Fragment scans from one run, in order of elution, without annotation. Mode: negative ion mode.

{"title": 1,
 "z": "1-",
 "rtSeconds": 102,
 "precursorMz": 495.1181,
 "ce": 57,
 "moz": [111.019, 113.264, 130.680, 225.197, 348.001],
 "RelativeIntensity": [100, 35, 39, 44, 43]}

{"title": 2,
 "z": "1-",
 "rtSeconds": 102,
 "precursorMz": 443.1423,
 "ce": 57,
 "moz": [92.628, 148.376, 151.388, 155.082, 199.072, 418.846],
 "RelativeIntensity": [10, 10, 10, 15, 100, 13]}

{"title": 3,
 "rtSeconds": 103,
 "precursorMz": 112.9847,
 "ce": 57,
 "moz": [68.995, 112.985],
 "RelativeIntensity": [100, 3]}

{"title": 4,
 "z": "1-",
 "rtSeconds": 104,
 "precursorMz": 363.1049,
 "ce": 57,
 "moz": [59.013, 119.034, 175.918, 271.852],
 "RelativeIntensity": [37, 100, 9, 8]}

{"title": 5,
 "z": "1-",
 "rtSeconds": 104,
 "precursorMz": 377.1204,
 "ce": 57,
 "moz": [50.746, 52.350, 69.196, 71.013, 102.614, 133.050, 137.000, 206.752, 302.568, 355.495],
 "RelativeIntensity": [4, 4, 4, 10, 4, 100, 4, 6, 7, 5]}

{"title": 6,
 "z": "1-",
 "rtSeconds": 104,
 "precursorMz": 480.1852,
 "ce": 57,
 "moz": [111.982, 169.098, 213.088, 318.881],
 "RelativeIntensity": [11, 25, 100, 12]}

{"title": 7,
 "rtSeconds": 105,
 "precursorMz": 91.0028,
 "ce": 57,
 "moz": [71.795, 71.953, 80.612],
 "RelativeIntensity": [86, 92, 100]}

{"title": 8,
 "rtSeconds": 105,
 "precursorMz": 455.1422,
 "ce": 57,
 "moz": [76.287, 84.374, 133.653, 152.274, 167.082, 206.749, 211.073],
 "RelativeIntensity": [14, 15, 16, 14, 29, 21, 100]}

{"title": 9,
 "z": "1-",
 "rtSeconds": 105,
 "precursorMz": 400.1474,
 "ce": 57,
 "moz": [57.568, 78.499, 99.223, 104.330, 127.386, 133.050, 182.754, 265.440, 271.185, 347.034],
 "RelativeIntensity": [12, 11, 11, 12, 12, 100, 12, 12, 12, 13]}

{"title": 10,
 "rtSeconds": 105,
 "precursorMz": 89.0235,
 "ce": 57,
 "moz": [51.840, 53.625, 53.929, 73.182, 79.314, 89.024],
 "RelativeIntensity": [9, 8, 9, 9, 9, 100]}

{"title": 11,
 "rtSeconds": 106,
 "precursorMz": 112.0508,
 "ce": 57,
 "moz": [85.819, 112.051],
 "RelativeIntensity": [2, 100]}

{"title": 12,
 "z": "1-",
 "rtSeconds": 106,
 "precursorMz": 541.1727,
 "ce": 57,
 "moz": [55.011, 111.922, 134.047, 219.912, 337.208],
 "RelativeIntensity": [37, 43, 100, 38, 38]}

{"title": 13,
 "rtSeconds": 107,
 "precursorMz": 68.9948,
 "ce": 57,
 "moz": [51.282, 68.995],
 "RelativeIntensity": [3, 100]}

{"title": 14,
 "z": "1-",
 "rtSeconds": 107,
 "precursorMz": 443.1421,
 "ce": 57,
 "moz": [64.065, 106.873, 106.886, 219.954, 224.202, 247.312],
 "RelativeIntensity": [90, 91, 81, 90, 100, 92]}

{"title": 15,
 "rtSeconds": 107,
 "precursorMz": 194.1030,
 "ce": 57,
 "moz": [69.257, 150.056],
 "RelativeIntensity": [97, 100]}

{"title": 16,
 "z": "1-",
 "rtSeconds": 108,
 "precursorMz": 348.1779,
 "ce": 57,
 "moz": [50.175, 55.837, 58.067, 72.111, 84.003, 148.475, 175.256, 177.407, 199.072],
 "RelativeIntensity": [36, 43, 33, 37, 43, 37, 40, 43, 100]}

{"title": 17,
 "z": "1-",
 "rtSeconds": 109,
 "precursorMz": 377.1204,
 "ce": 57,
 "moz": [104.004, 104.943, 133.050, 168.131],
 "RelativeIntensity": [10, 10, 100, 13]}

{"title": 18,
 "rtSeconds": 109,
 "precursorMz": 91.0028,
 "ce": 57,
 "moz": [51.675, 52.035, 58.195, 76.914],
 "RelativeIntensity": [87, 91, 93, 100]}

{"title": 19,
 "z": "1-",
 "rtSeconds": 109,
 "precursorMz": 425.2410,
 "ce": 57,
 "moz": [72.970, 91.948, 158.134, 337.716, 425.240],
 "RelativeIntensity": [26, 26, 27, 31, 100]}

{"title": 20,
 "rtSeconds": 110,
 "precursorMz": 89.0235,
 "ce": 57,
 "moz": [50.791, 58.710, 77.736, 89.023],
 "RelativeIntensity": [9, 7, 8, 100]}

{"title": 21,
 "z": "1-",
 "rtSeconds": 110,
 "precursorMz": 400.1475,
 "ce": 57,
 "moz": [67.331, 70.814, 112.320, 133.050, 135.456, 199.282, 297.559, 302.566],
 "RelativeIntensity": [21, 19, 20, 100, 21, 19, 22, 39]}

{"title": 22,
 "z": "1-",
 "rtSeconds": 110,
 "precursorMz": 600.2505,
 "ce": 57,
 "moz": [165.101, 181.128, 230.332, 600.248],
 "RelativeIntensity": [31, 27, 24, 100]}

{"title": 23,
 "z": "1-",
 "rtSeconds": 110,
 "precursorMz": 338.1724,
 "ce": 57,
 "moz": [130.086, 133.050, 158.832, 338.173],
 "RelativeIntensity": [68, 31, 19, 100]}

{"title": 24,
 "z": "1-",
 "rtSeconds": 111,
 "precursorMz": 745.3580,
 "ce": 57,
 "moz": [60.009, 241.800, 244.241, 271.701],
 "RelativeIntensity": [84, 100, 89, 96]}

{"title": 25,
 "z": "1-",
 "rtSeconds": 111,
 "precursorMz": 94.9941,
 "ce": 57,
 "moz": [53.463, 61.213, 67.548, 76.969, 94.994],
 "RelativeIntensity": [23, 24, 23, 27, 100]}

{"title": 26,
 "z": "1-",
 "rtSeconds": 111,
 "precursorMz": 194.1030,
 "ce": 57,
 "moz": [56.998, 69.946, 86.901, 89.971, 94.946, 95.931, 98.091, 106.968, 121.917, 127.948, 132.148, 150.054, 152.125, 172.172],
 "RelativeIntensity": [96, 90, 92, 96, 98, 90, 88, 100, 93, 95, 98, 97, 92, 94]}

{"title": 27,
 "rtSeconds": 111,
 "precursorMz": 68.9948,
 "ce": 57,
 "moz": [58.881, 66.110, 68.995],
 "RelativeIntensity": [4, 4, 100]}

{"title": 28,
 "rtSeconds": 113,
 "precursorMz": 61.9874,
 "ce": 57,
 "moz": [55.845, 61.987],
 "RelativeIntensity": [2, 100]}

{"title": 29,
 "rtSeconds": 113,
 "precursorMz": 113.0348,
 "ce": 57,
 "moz": [68.995],
 "RelativeIntensity": [100]}

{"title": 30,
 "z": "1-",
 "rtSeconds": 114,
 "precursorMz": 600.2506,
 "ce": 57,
 "moz": [51.921, 84.006, 121.873, 280.019, 473.653, 600.250],
 "RelativeIntensity": [39, 47, 46, 45, 58, 100]}

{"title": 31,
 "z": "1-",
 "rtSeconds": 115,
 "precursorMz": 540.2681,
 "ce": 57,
 "moz": [88.040, 136.044, 159.717, 209.494, 312.157],
 "RelativeIntensity": [33, 33, 34, 34, 100]}

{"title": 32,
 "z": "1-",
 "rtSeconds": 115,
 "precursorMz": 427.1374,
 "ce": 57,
 "moz": [56.630, 61.456, 71.419, 94.335, 140.267, 141.540, 206.753, 224.409, 275.104],
 "RelativeIntensity": [51, 54, 52, 49, 45, 47, 52, 50, 100]}

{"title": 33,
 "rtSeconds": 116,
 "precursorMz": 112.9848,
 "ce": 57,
 "moz": [68.995, 112.985],
 "RelativeIntensity": [100, 4]}

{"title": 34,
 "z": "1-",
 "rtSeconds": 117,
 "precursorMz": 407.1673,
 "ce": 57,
 "moz": [72.072, 108.866, 183.114, 227.104],
 "RelativeIntensity": [15, 16, 26, 100]}

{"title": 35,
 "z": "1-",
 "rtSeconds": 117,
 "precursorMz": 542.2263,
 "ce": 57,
 "moz": [60.569, 73.544, 145.588, 227.104, 314.116, 402.339],
 "RelativeIntensity": [43, 31, 34, 63, 100, 36]}

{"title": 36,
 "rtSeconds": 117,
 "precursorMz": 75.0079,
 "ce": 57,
 "moz": [51.960, 52.061, 72.992, 75.008],
 "RelativeIntensity": [3, 3, 5, 100]}

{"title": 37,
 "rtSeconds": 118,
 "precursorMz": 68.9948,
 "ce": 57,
 "moz": [56.257, 56.817, 65.080, 68.995],
 "RelativeIntensity": [4, 4, 4, 100]}

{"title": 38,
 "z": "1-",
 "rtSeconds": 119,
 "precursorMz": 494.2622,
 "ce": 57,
 "moz": [51.150, 74.304, 116.071, 129.090, 290.561, 494.262],
 "RelativeIntensity": [12, 14, 36, 13, 16, 100]}

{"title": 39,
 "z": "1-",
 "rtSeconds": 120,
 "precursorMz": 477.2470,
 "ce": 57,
 "moz": [77.967, 104.935, 192.245, 204.083, 278.986],
 "RelativeIntensity": [71, 100, 74, 80, 73]}

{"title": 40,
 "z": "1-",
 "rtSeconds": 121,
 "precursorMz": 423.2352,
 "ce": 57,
 "moz": [130.086, 163.102, 185.842, 199.180, 243.172, 272.295, 276.200, 352.426],
 "RelativeIntensity": [13, 14, 15, 16, 100, 13, 12, 14]}

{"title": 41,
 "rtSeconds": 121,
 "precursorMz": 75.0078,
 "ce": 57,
 "moz": [72.992, 75.008],
 "RelativeIntensity": [5, 100]}

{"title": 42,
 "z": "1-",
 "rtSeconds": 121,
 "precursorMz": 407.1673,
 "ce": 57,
 "moz": [202.167, 227.103, 295.196, 347.116],
 "RelativeIntensity": [42, 100, 56, 49]}

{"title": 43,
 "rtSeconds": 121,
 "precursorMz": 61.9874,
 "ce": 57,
 "moz": [61.332, 61.987],
 "RelativeIntensity": [2, 100]}

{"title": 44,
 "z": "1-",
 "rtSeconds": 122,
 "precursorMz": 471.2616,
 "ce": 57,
 "moz": [91.925, 95.074, 104.931, 200.973, 227.103, 227.139, 298.177, 298.218, 299.695, 471.262],
 "RelativeIntensity": [15, 15, 18, 16, 20, 20, 15, 18, 18, 100]}

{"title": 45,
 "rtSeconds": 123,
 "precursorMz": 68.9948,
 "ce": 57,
 "moz": [50.053, 62.063, 68.995],
 "RelativeIntensity": [4, 4, 100]}

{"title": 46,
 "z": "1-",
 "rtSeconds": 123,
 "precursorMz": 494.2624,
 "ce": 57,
 "moz": [156.969, 181.860, 373.031, 389.419, 494.260],
 "RelativeIntensity": [42, 40, 39, 36, 100]}

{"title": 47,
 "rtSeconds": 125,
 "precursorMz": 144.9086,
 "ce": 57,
 "moz": [64.951, 80.964, 82.756, 84.926, 133.770],
 "RelativeIntensity": [7, 100, 5, 5, 6]}

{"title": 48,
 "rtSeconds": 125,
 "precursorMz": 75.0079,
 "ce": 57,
 "moz": [62.578, 68.777, 69.099, 75.008],
 "RelativeIntensity": [6, 7, 6, 100]}

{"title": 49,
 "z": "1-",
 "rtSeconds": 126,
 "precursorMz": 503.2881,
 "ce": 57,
 "moz": [169.012, 227.139, 229.049, 382.851, 387.690, 398.244, 485.039, 503.288],
 "RelativeIntensity": [15, 23, 17, 16, 16, 17, 17, 100]}

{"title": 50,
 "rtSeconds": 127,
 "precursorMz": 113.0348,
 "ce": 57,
 "moz": [68.995],
 "RelativeIntensity": [100]}

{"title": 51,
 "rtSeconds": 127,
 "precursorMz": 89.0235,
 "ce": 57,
 "moz": [54.374, 89.024],
 "RelativeIntensity": [17, 100]}

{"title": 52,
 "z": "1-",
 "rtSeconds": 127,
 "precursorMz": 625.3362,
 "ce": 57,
 "moz": [78.913, 167.006, 255.844, 625.335],
 "RelativeIntensity": [24, 27, 27, 100]}

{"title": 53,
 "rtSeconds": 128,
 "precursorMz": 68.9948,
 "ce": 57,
 "moz": [66.511, 68.995],
 "RelativeIntensity": [4, 100]}

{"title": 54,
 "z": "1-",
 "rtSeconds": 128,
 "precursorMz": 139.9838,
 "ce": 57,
 "moz": [76.022, 95.934, 123.835, 139.984],
 "RelativeIntensity": [5, 100, 4, 58]}

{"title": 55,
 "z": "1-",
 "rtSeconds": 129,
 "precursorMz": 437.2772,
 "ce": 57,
 "moz": [85.982, 114.055, 124.845, 370.267, 437.277],
 "RelativeIntensity": [32, 32, 32, 33, 100]}

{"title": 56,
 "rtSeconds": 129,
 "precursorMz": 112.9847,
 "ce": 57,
 "moz": [68.995, 112.985],
 "RelativeIntensity": [100, 4]}

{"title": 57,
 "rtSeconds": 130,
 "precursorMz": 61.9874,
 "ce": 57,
 "moz": [53.134, 61.987],
 "RelativeIntensity": [2, 100]}

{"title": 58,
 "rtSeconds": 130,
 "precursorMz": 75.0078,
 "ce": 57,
 "moz": [55.316, 75.008],
 "RelativeIntensity": [9, 100]}

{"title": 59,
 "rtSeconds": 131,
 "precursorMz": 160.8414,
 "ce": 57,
 "moz": [160.803, 160.842, 160.866, 160.873, 160.887],
 "RelativeIntensity": [2, 100, 1, 1, 1]}

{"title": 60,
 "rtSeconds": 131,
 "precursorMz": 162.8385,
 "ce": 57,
 "moz": [162.806, 162.812, 162.839, 162.881],
 "RelativeIntensity": [2, 1, 100, 1]}

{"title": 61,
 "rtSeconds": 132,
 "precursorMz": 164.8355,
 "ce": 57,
 "moz": [164.792, 164.836, 164.869],
 "RelativeIntensity": [2, 100, 2]}

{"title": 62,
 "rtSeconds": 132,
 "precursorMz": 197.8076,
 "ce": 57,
 "moz": [160.842, 162.839, 162.872, 197.808],
 "RelativeIntensity": [38, 100, 2, 78]}

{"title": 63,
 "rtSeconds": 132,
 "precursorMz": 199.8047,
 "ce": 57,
 "moz": [162.839, 164.836, 199.805],
 "RelativeIntensity": [100, 90, 93]}

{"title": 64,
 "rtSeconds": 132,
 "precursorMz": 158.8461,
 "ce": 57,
 "moz": [138.816, 158.846],
 "RelativeIntensity": [1, 100]}

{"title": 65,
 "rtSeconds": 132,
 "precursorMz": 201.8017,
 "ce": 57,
 "moz": [164.836, 166.833, 184.876, 201.802],
 "RelativeIntensity": [100, 27, 2, 63]}

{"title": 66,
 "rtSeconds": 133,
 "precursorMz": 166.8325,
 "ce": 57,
 "moz": [159.108, 166.833],
 "RelativeIntensity": [1, 100]}

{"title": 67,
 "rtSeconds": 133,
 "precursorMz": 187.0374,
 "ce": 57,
 "moz": [88.040, 115.086, 131.834],
 "RelativeIntensity": [100, 63, 61]}

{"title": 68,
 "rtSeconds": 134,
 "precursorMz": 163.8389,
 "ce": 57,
 "moz": [76.026, 159.859, 163.839],
 "RelativeIntensity": [2, 2, 100]}

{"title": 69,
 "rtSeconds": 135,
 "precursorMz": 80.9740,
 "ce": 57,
 "moz": [53.044, 79.008],
 "RelativeIntensity": [94, 100]}

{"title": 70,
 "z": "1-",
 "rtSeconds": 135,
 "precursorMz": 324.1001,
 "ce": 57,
 "moz": [65.594, 71.425, 112.510, 175.601, 216.215],
 "RelativeIntensity": [80, 85, 100, 86, 83]}

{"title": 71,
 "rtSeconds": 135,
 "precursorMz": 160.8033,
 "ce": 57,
 "moz": [70.999],
 "RelativeIntensity": [100]}

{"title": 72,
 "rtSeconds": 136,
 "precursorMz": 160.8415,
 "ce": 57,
 "moz": [160.810, 160.842, 160.866, 160.885],
 "RelativeIntensity": [2, 100, 1, 1]}

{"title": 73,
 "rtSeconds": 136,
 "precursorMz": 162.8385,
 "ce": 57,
 "moz": [104.930, 162.839],
 "RelativeIntensity": [1, 100]}

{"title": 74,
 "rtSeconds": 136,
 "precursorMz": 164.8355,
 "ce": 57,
 "moz": [164.803, 164.810, 164.836, 164.874],
 "RelativeIntensity": [2, 1, 100, 2]}

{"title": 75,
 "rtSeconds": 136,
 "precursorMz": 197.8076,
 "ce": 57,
 "moz": [160.842, 162.806, 162.839, 197.808],
 "RelativeIntensity": [37, 2, 100, 63]}

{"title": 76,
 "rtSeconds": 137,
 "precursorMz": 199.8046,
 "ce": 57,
 "moz": [162.839, 164.836, 199.805],
 "RelativeIntensity": [79, 69, 100]}

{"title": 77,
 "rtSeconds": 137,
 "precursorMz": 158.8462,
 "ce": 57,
 "moz": [59.917, 150.157, 158.846],
 "RelativeIntensity": [1, 1, 100]}

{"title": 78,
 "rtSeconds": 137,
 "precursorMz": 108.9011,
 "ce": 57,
 "moz": [63.358, 63.790, 71.797, 108.901],
 "RelativeIntensity": [25, 30, 26, 100]}

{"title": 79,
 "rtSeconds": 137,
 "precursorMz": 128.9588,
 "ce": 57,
 "moz": [64.633, 104.931, 112.472],
 "RelativeIntensity": [91, 100, 95]}

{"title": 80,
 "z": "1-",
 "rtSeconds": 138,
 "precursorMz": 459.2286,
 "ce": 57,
 "moz": [71.902, 183.150, 227.140, 459.229],
 "RelativeIntensity": [8, 10, 22, 100]}

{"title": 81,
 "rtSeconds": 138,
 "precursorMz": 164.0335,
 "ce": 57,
 "moz": [72.008, 91.054, 147.044, 147.080],
 "RelativeIntensity": [36, 2, 100, 2]}

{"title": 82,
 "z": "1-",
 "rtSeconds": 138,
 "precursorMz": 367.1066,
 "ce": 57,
 "moz": [97.958, 121.031, 147.044, 164.071, 187.787],
 "RelativeIntensity": [9, 8, 30, 100, 10]}

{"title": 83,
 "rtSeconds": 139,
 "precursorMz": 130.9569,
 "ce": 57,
 "moz": [65.397, 78.169],
 "RelativeIntensity": [95, 100]}

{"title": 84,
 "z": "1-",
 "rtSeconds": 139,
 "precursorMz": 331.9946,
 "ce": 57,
 "moz": [65.067, 68.979, 147.045, 164.071, 206.833],
 "RelativeIntensity": [11, 10, 23, 100, 13]}

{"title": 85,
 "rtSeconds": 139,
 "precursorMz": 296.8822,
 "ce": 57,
 "moz": [52.907, 69.858, 128.959, 142.423, 184.612],
 "RelativeIntensity": [5, 5, 100, 5, 6]}

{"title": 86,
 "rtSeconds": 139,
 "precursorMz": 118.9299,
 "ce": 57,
 "moz": [83.317, 105.258],
 "RelativeIntensity": [100, 91]}

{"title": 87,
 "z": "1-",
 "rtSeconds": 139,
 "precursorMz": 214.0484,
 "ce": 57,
 "moz": [113.035, 125.035, 130.087, 130.110, 184.073],
 "RelativeIntensity": [5, 5, 100, 2, 7]}

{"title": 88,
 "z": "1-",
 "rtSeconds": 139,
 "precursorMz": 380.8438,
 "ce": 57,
 "moz": [50.154, 60.786, 63.796, 82.385, 95.217, 128.959, 206.741, 294.147, 313.591],
 "RelativeIntensity": [12, 12, 15, 13, 12, 100, 13, 16, 14]}

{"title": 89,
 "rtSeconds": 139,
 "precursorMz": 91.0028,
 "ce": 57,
 "moz": [56.965, 57.914, 62.020, 72.017, 72.979, 75.875, 75.916, 76.050, 81.109, 89.109],
 "RelativeIntensity": [85, 74, 84, 97, 96, 79, 81, 94, 83, 100]}

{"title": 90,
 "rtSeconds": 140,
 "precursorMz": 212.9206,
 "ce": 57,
 "moz": [51.175, 57.555, 60.135, 64.318, 66.545, 85.173, 98.139, 128.959, 208.336],
 "RelativeIntensity": [23, 22, 25, 20, 19, 21, 23, 100, 21]}

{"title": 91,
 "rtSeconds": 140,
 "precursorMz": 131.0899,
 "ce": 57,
 "moz": [69.719, 72.952, 74.360, 95.830, 131.090],
 "RelativeIntensity": [4, 5, 4, 4, 100]}

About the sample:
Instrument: Thermo Q Exactive HF hybrid Orbitrap
Study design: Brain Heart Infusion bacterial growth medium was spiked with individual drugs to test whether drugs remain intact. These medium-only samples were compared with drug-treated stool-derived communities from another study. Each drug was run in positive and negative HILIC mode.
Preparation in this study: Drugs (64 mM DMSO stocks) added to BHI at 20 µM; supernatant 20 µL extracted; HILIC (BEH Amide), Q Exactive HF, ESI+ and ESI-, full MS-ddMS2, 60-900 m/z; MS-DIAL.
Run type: pooled QC
This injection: chromatography: HILIC; ACQUITY UPLC BEH Amide (150 x 2.1mm,1.7um); factor: Pool; material: Media
Title: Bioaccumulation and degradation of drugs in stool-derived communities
